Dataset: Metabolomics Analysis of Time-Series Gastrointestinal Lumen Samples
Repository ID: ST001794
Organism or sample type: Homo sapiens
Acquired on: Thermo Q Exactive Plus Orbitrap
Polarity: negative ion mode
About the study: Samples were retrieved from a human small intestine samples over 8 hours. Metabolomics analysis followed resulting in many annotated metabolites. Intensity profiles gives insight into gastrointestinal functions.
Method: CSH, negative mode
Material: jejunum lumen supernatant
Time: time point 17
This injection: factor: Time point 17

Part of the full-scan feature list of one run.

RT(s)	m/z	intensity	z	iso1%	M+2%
258	445.3523	2.4e5	-	-	-
258	736.5124	2.3e5	-	-	-
258	409.3098	2.0e5	-	-	-
258	300.9111	1.1e5	-	-	-
258	218.9947	1.0e5	-	-	-
259	199.1691	6.0e5	-	-	-
259	378.2747	2.9e5	-	-	-
259	507.3730	2.6e5	-	-	-
259	118.0282	1.6e5	-	-	-
259	359.1518	1.2e5	-	-	-
259	449.3112	7.1e5	1	32	-
259	559.4004	6.3e5	1	34	-
259	473.3832	5.2e5	1	31	-
259	439.2819	4.7e5	-	-	-
259	545.3850	3.5e5	-	-	-
259	298.1290	1.9e5	-	-	-
259	197.0473	1.7e5	-	-	-
259	358.9450	1.5e5	-	-	-
259	459.3674	1.3e5	-	-	-
259	256.0818	1.1e5	-	-	-
259	246.9800	9.2e4	-	-	-
260	137.0259	2.5e5	-	-	-
260	419.3183	2.0e5	-	-	-
260	501.3783	2.0e5	-	-	-
260	212.0514	1.9e5	-	-	-
260	403.3053	1.8e5	-	-	-
260	344.1343	1.8e5	-	-	-
260	339.3256	1.6e5	-	-	-
260	558.4042	1.6e5	-	-	-
260	297.1521	1.2e5	-	-	-
260	648.3684	1.1e5	-	-	-
260	441.2793	1.8e5	-	-	-
260	370.2426	1.8e5	-	-	-
260	426.9316	1.3e5	-	-	-
260	484.3296	1.2e5	-	-	-
260	215.0810	9.9e4	-	-	-
260	499.3993	9.6e4	-	-	-
260	332.2692	1.2e5	-	-	-
260	212.0446	1.1e5	-	-	-
261	381.3725	2.9e5	1	38	-
